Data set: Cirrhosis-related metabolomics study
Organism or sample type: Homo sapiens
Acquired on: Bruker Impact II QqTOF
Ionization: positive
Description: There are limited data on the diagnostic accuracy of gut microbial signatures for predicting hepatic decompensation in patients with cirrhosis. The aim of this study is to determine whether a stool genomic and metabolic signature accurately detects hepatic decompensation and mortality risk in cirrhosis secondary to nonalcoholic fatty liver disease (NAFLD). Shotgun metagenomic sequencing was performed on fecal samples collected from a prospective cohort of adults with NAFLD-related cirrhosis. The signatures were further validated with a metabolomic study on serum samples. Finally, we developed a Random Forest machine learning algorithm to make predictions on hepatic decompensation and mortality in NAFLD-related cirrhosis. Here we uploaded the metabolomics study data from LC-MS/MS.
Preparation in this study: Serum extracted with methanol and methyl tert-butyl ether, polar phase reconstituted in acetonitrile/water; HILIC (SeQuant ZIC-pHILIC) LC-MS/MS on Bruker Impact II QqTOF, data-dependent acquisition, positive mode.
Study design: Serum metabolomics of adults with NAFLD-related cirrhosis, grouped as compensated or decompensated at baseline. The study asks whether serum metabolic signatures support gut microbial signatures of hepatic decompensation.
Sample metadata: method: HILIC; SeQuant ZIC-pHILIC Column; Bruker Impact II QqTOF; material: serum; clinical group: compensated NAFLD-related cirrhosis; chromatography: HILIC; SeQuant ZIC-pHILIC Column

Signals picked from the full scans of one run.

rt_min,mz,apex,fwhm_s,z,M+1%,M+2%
5.39,787.382,1.2e3,36,-,-,-
5.39,789.717,1.2e3,24,3,109,-
5.39,731.179,1.2e3,53,3,155,-
5.39,735.365,1.2e3,27,-,-,-
5.39,757.864,1.2e3,48,3,140,-
5.39,729.173,1.2e3,50,-,-,-
5.39,711.341,1.2e3,30,-,-,-
5.39,804.356,1.1e3,21,-,-,-
5.39,845.188,1.1e3,39,-,-,-
5.39,707.161,1.1e3,41,-,-,-
5.39,807.160,1.1e3,59,-,-,-
5.39,694.986,1.1e3,33,-,-,-
5.39,794.719,1.1e3,18,-,-,-
5.39,920.637,1.1e3,33,-,-,-
5.39,909.427,1.0e3,30,-,-,-
5.39,888.810,1.0e3,18,-,-,-
5.39,729.347,1.0e3,24,-,-,-
5.44,809.560,2.6e3,30,-,-,-
5.44,830.576,2.0e3,24,-,-,-
5.44,938.643,1.8e3,21,-,-,-
5.44,894.618,1.8e3,24,-,-,-
5.44,784.548,1.8e3,30,3,72,-
5.44,767.701,1.7e3,33,3,99,-
5.44,859.595,1.7e3,30,1,65,-
5.44,733.848,1.7e3,39,-,-,-
5.44,836.179,1.7e3,36,-,-,-
5.44,794.887,1.7e3,30,-,-,-
5.44,765.367,1.7e3,21,2,92,-
5.44,850.394,1.7e3,30,-,-,-
5.44,763.196,1.6e3,36,-,-,-
5.44,825.381,1.6e3,12,-,-,-
5.44,841.781,1.6e3,21,-,-,-
5.44,888.618,1.6e3,18,-,-,-
5.44,856.594,1.5e3,33,-,-,-
5.44,862.396,1.5e3,33,-,-,-
5.44,813.163,1.5e3,30,-,-,-
5.44,900.224,1.5e3,30,-,-,-
5.44,812.373,1.5e3,47,-,-,-
5.44,814.562,1.5e3,21,-,-,-
5.44,842.182,1.5e3,30,-,-,-
5.44,856.195,1.5e3,45,-,-,-
5.44,760.358,1.5e3,21,3,119,-
5.44,772.867,1.5e3,33,-,-,-
5.44,844.987,1.4e3,42,-,-,-
5.44,873.607,1.4e3,42,-,-,-
5.44,719.340,1.4e3,38,-,-,-
5.44,973.678,1.4e3,18,-,-,-
5.44,853.989,1.4e3,42,-,-,-
5.44,750.856,1.4e3,44,3,83,-
5.44,836.583,1.4e3,33,-,-,-
5.44,792.218,1.4e3,50,2,90,-
5.44,897.418,1.4e3,18,-,-,-
5.44,833.381,1.4e3,33,-,-,-
5.44,753.026,1.4e3,36,3,105,-
5.44,879.809,1.4e3,21,-,-,-
5.44,792.053,1.3e3,42,-,-,-
5.44,714.492,1.3e3,15,-,-,-
5.44,897.225,1.3e3,21,-,-,-
5.44,847.989,1.3e3,39,-,-,-
5.44,885.415,1.3e3,21,-,-,-
5.44,731.010,1.3e3,21,3,98,-
5.44,772.707,1.3e3,39,3,112,-
5.44,877.603,1.3e3,27,-,-,-
5.44,868.403,1.3e3,33,-,-,-
5.44,779.878,1.3e3,24,3,114,-
5.44,796.889,1.3e3,30,2,118,-
5.44,880.014,1.3e3,24,-,-,-
5.44,917.837,1.2e3,21,-,-,-
5.44,832.583,1.2e3,45,-,-,-
5.44,876.606,1.2e3,21,-,-,-
5.44,894.423,1.2e3,24,-,-,-
5.44,770.206,1.2e3,38,3,172,-
5.44,721.667,1.2e3,53,-,-,-
5.44,745.695,1.2e3,36,2,102,-
5.44,932.643,1.1e3,30,-,-,-
5.44,711.666,1.1e3,41,-,-,-
5.44,728.505,1.1e3,45,-,-,-
5.44,743.355,1.1e3,62,3,150,-
5.44,912.430,1.1e3,21,-,-,-
5.44,704.827,9.9e2,53,-,-,-
5.44,897.027,9.7e2,24,-,-,-
5.49,821.570,2.6e3,39,-,-,-
5.49,850.592,2.4e3,42,-,-,-
5.49,784.586,2.3e3,15,1,55,-
5.49,804.558,2.3e3,33,-,-,-
5.49,777.728,2.2e3,24,-,-,-
5.49,767.867,2.1e3,36,-,-,-
5.49,838.984,2.0e3,33,-,-,-
5.49,838.583,2.0e3,27,-,-,-
5.49,824.571,2.0e3,39,-,-,-
5.49,853.591,1.9e3,27,-,-,-
5.49,786.597,1.9e3,21,-,-,-
5.49,812.565,1.9e3,36,-,-,-
5.49,741.020,1.9e3,48,2,94,-
5.49,760.583,1.9e3,24,-,-,-
5.49,897.617,1.8e3,21,-,-,-
5.49,775.205,1.8e3,33,3,106,-
5.49,879.610,1.7e3,42,1,84,-
5.49,894.817,1.7e3,21,-,-,-
5.49,738.680,1.7e3,48,-,-,-
5.49,935.646,1.7e3,21,-,-,-
5.49,871.008,1.7e3,30,-,-,-
5.49,826.572,1.6e3,21,-,-,-
5.49,871.409,1.6e3,30,-,-,-
5.49,780.045,1.6e3,27,3,90,-
5.49,782.876,1.6e3,15,-,-,-
5.49,716.833,1.6e3,18,-,-,-
5.49,908.627,1.6e3,33,1,79,-
5.49,743.519,1.6e3,39,3,91,-
5.49,868.006,1.6e3,27,-,-,-
5.49,891.617,1.6e3,39,-,-,-
5.49,900.423,1.6e3,21,-,-,-
5.49,784.715,1.6e3,33,3,95,-
5.49,865.199,1.6e3,30,-,-,-
5.49,847.786,1.6e3,33,-,-,-
5.49,870.606,1.6e3,27,-,-,-
5.49,733.679,1.6e3,36,-,-,-
5.49,738.519,1.5e3,50,-,-,-
5.49,882.419,1.5e3,30,-,-,-
5.49,787.549,1.5e3,33,-,-,-
5.49,816.566,1.5e3,39,-,-,-
5.49,853.397,1.5e3,50,-,-,-
5.49,874.207,1.5e3,33,-,-,-
5.49,923.638,1.5e3,42,-,-,-
5.49,808.574,1.5e3,18,-,-,-
5.49,777.879,1.5e3,21,-,-,-
5.49,762.699,1.5e3,42,3,129,-
5.49,702.490,1.5e3,53,-,-,-
5.49,885.810,1.4e3,12,-,-,-
5.49,782.709,1.4e3,15,3,89,-
5.49,810.595,1.4e3,18,-,-,-
5.49,889.017,1.4e3,27,-,-,-
5.49,868.603,1.4e3,30,-,-,-
5.49,802.221,1.4e3,42,-,-,-
5.49,874.609,1.4e3,18,-,-,-
5.49,815.766,1.4e3,38,-,-,-
5.49,871.202,1.4e3,33,-,-,-
5.49,775.041,1.4e3,39,3,98,-
5.49,709.664,1.4e3,27,-,-,-
5.49,839.381,1.4e3,27,-,-,-
5.49,787.705,1.4e3,12,-,-,-
5.49,856.399,1.3e3,27,-,-,-
5.49,883.207,1.3e3,24,-,-,-
5.49,856.795,1.3e3,30,-,-,-
5.49,745.856,1.3e3,56,3,90,-
5.49,853.791,1.3e3,27,-,-,-
5.49,726.674,1.3e3,42,-,-,-
5.49,823.574,1.3e3,21,-,-,-
5.49,753.193,1.3e3,50,2,84,-
5.49,821.179,1.3e3,38,-,-,-
5.49,740.515,1.2e3,39,3,114,-
5.49,824.173,1.2e3,59,-,-,-
5.49,723.839,1.2e3,50,-,-,-
5.49,899.620,1.2e3,18,-,-,-
5.49,835.586,1.2e3,42,-,-,-
5.49,803.758,1.2e3,21,-,-,-
5.49,811.734,1.2e3,21,-,-,-
5.49,892.017,1.2e3,21,-,-,-
5.49,859.997,1.1e3,36,-,-,-
5.49,877.405,1.1e3,24,-,-,-
5.49,967.666,1.1e3,21,-,-,-
5.49,832.776,1.1e3,24,-,-,-
5.49,929.647,1.1e3,18,-,-,-
5.54,701.560,2.7e3,94,-,-,-
5.54,835.981,2.3e3,27,-,-,-
5.54,900.620,2.2e3,24,-,-,-
5.54,874.403,1.8e3,21,-,-,-
5.54,886.012,1.7e3,21,-,-,-
5.54,756.024,1.5e3,36,2,75,-
5.54,797.056,1.5e3,36,3,101,-
5.54,952.662,1.4e3,18,-,-,-
5.54,778.039,1.3e3,47,-,-,-
5.54,903.228,1.1e3,27,-,-,-
5.64,570.356,2.6e3,70,-,-,-
5.64,542.325,2.2e3,44,-,-,-
5.64,184.074,1.1e3,26,-,-,-
5.64,104.107,6.5e2,70,-,-,-
5.69,548.371,2.5e3,84,-,-,-
5.69,502.294,2.3e3,18,1,33,-
5.69,562.351,2.0e3,26,-,-,-
5.69,466.326,2.0e3,15,-,-,-
5.69,959.635,1.4e3,23,-,-,-
5.69,526.294,1.3e3,15,-,-,-
5.69,997.626,1.1e3,18,-,-,-
5.69,478.330,1.0e3,47,-,-,-
5.69,484.367,1.0e3,88,-,-,-
5.69,951.626,8.4e2,18,-,-,-
5.74,73.065,2.6e3,78,-,-,-
5.74,961.655,2.0e3,24,1,86,-
5.74,456.307,1.3e3,79,-,-,-
5.74,982.614,1.1e3,72,1,59,-
5.74,601.335,1.1e3,44,-,-,-
5.74,904.566,1.0e3,59,-,-,-
5.74,987.635,9.0e2,18,-,-,-
5.74,592.320,6.8e2,12,-,-,-
5.74,795.492,6.7e2,18,-,-,-
5.79,481.350,1.7e3,88,-,-,-
5.79,313.274,1.3e3,78,-,-,-
5.79,509.341,9.1e2,26,-,-,-
5.79,973.618,8.1e2,23,-,-,-
